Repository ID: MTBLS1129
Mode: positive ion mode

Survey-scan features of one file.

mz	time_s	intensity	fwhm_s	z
405.189	207	5.4e3	3	2
843.204	207	5.0e3	3	-
842.197	207	4.8e3	3	-
804.984	207	4.4e3	2	-
239.966	207	8.7e3	3	-
723.410	207	5.5e3	2	-
615.699	208	1.7e4	3	-
616.104	208	1.0e4	3	-
769.622	208	1.0e4	3	-
615.499	208	9.0e3	3	1
638.012	208	4.8e3	3	3
513.254	208	4.7e3	3	3
199.188	208	4.0e3	74	-
615.902	208	1.5e4	3	-
769.373	208	8.9e3	3	2
769.120	208	5.6e3	2	1
616.299	208	5.6e3	4	-
513.420	208	3.8e3	3	-
218.151	208	3.8e3	16	-
573.277	209	1.7e4	3	2
592.252	209	1.1e4	3	2
395.172	209	8.6e3	3	3
584.266	209	6.1e3	3	2
229.143	209	3.6e3	4	-
834.418	209	3.8e3	2	-
755.862	209	3.5e3	3	-
304.247	209	1.0e4	3	1
516.340	210	4.8e3	3	-
834.169	210	3.8e3	2	-
331.209	210	7.6e3	4	1
257.979	210	6.7e3	9	-
622.828	210	5.5e3	3	2
623.073	210	4.3e3	3	-
257.975	211	6.5e3	10	-
98.984	211	5.0e3	3	-
198.941	211	1.5e4	4	-
280.100	211	9.3e3	2	-
763.433	212	5.8e3	2	2
615.410	212	4.0e3	2	-
882.887	213	5.4e3	3	2
193.131	213	3.9e3	3	-
620.256	213	3.7e3	2	2
847.712	214	6.2e3	3	1
678.573	214	1.1e4	3	-
848.212	214	1.1e4	3	-
847.961	214	1.1e4	3	2
678.773	214	1.0e4	3	-
648.768	214	9.0e3	3	2
678.973	214	8.1e3	3	-
678.373	214	6.5e3	2	-
679.174	214	4.3e3	3	-
686.361	214	3.5e3	3	-
629.792	214	4.3e3	3	2
594.293	214	4.1e3	3	2
779.400	214	1.8e4	2	3
594.541	214	5.6e3	3	2
590.083	214	4.3e3	3	-
792.050	215	4.6e3	2	3
725.844	216	1.6e4	3	2
733.829	216	1.5e4	2	2
736.836	216	8.2e3	3	2
489.555	216	8.0e3	3	3
471.580	216	6.0e3	3	3
640.980	216	3.9e3	3	3
717.864	216	1.4e4	3	2
236.168	216	5.9e3	5	-
563.810	216	4.3e3	3	2
728.850	216	4.1e3	3	2
998.099	216	3.8e3	3	1
998.501	217	9.1e3	3	1
998.300	217	6.8e3	3	1
733.069	217	6.4e3	3	3
832.081	217	4.9e3	3	3
998.894	217	4.0e3	3	-
998.694	217	5.5e3	3	-
295.049	217	4.5e3	3	-
825.444	217	4.0e3	3	1
725.554	217	4.0e3	26	1
149.060	217	1.6e4	3	1
371.265	217	5.0e3	23	2
217.104	217	4.4e3	4	-
233.202	218	1.2e4	3	-
646.575	218	6.2e3	3	2
646.322	218	4.6e3	3	2
312.153	218	3.6e3	3	-
703.574	219	9.7e3	22	1
756.338	219	5.1e3	3	1
873.415	219	4.1e3	3	1
475.160	219	4.0e3	3	2
456.186	219	1.7e4	3	2
736.398	219	6.2e3	2	-
736.146	219	3.9e3	3	2
331.203	219	6.7e3	2	1
257.979	220	7.0e3	9	-
282.907	220	4.0e3	10	-
711.398	221	4.0e3	3	2
737.388	221	3.6e3	3	-
547.780	222	5.9e3	2	2
736.702	222	3.7e3	2	3
591.318	224	5.3e3	3	1
